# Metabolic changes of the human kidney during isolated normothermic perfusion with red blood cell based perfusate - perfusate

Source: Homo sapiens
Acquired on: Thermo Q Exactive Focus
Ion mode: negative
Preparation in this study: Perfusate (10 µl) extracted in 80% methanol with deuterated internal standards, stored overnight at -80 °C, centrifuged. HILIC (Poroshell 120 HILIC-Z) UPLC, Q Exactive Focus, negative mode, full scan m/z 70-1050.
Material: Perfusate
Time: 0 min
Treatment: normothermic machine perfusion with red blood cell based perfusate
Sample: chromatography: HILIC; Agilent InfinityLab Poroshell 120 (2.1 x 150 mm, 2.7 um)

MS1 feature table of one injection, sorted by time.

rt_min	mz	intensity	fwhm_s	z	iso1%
4.23	105.019	3.8e4	3	-	-
4.25	201.035	1.2e5	56	-	-
4.25	85.029	4.4e4	85	-	-
4.27	179.054	5.4e4	21	-	-
4.28	330.919	1.3e5	29	-	-
4.28	179.902	4.5e4	53	-	-
4.28	105.019	3.3e4	2	-	-
4.29	332.916	5.4e4	27	-	-
4.29	214.028	5.2e4	43	-	-
4.30	167.837	4.4e4	25	-	-
4.34	316.890	5.3e4	70	-	-
4.35	331.919	3.9e4	22	-	-
4.36	303.050	6.0e4	49	-	-
4.36	357.937	3.1e4	60	-	-
4.37	189.861	2.0e5	193	-	-
4.37	407.033	6.3e4	98	-	-
4.37	105.019	4.3e4	5	-	-
4.39	179.055	4.8e4	4	-	-
4.40	329.922	3.6e4	29	-	-
4.46	175.098	3.1e4	94	-	-
4.49	105.019	3.9e4	13	-	-
4.52	193.854	6.9e4	165	-	-
4.54	239.092	4.5e4	24	-	-
4.58	81.046	6.4e4	104	-	-
4.61	123.056	2.3e5	339	-	-
4.61	127.001	1.3e5	68	-	-
4.61	176.984	3.3e4	47	-	-
4.62	99.006	4.4e4	58	-	-
4.66	94.981	2.5e5	63	-	-
4.67	146.028	6.7e4	33	-	-
4.67	191.858	1.4e5	193	-	-
4.67	86.000	1.1e5	296	-	-
4.67	332.084	4.9e4	53	-	-
4.69	140.986	6.1e4	62	-	-
4.71	223.082	2.9e5	44	-	-
4.71	254.015	3.9e4	65	-	-
4.71	105.019	3.7e4	8	-	-
4.73	226.057	7.8e4	42	-	-
4.73	163.061	5.6e4	36	-	-
4.74	89.003	4.6e4	6	-	-
4.74	243.062	6.3e4	48	-	-
4.78	148.970	3.6e4	68	-	-
4.83	105.019	3.8e4	2	-	-
4.87	105.019	3.7e4	2	-	-
4.88	89.002	6.7e4	9	-	-
4.88	214.047	5.2e4	66	-	-
4.89	101.024	1.8e5	50	-	-
4.89	105.019	4.0e4	3	-	-
4.90	330.069	3.5e4	46	-	-
4.92	89.003	6.2e4	2	-	-
4.98	105.019	3.8e4	3	-	-
4.99	172.958	4.2e4	55	-	-
5.00	210.088	1.4e5	244	-	-
5.00	89.002	1.1e5	2	-	-
5.00	196.903	4.2e4	73	-	-
5.02	89.047	1.0e5	6	-	-
5.03	167.837	7.6e4	39	-	-
5.04	192.911	5.0e4	176	-	-
5.05	192.078	4.7e4	230	-	-
5.08	89.047	1.4e5	5	-	-
5.09	195.906	1.7e5	187	1	10
5.10	147.066	1.4e5	73	-	-
5.11	89.001	1.3e5	4	-	-
5.11	248.080	3.7e4	15	-	-
5.13	115.040	1.5e5	55	-	-
5.14	89.002	1.9e5	4	-	-
5.14	137.072	5.3e4	93	-	-
5.15	89.047	1.5e5	3	-	-
5.15	333.131	3.4e4	82	-	-
5.18	349.074	1.8e5	216	-	-
5.18	204.924	3.7e4	92	-	-
5.18	216.854	1.0e5	132	-	-
5.19	118.927	4.0e4	7	-	-
5.20	89.047	2.3e5	3	-	-
5.21	92.034	4.8e4	2	-	-
5.22	148.096	1.1e5	255	-	-
5.22	158.956	1.0e5	253	-	-
5.22	89.007	4.5e4	2	-	-
5.23	89.047	2.2e5	2	-	-
5.23	201.906	5.6e4	162	-	-
5.23	89.042	4.2e4	5	-	-
5.25	92.034	3.4e4	3	-	-
5.26	235.120	6.7e4	220	-	-
5.27	89.001	2.3e5	1	-	-
5.27	160.954	8.9e4	262	-	-
5.29	89.003	1.5e5	2	-	-
5.29	71.014	3.7e4	8	-	-
5.29	89.047	2.7e5	3	-	-
5.30	89.006	4.5e4	4	-	-
5.31	89.002	2.8e5	9	-	-
5.31	89.047	2.8e5	3	-	-
5.31	315.254	4.5e4	156	-	-
5.33	373.963	4.3e4	26	-	-
5.33	118.927	4.0e4	9	-	-
5.33	92.034	3.8e4	6	-	-
5.35	89.048	2.3e5	1	-	-
5.37	89.006	5.2e4	2	-	-
5.38	161.072	4.5e4	98	-	-
5.38	147.986	3.3e4	6	-	-
5.39	140.009	3.6e4	24	-	-
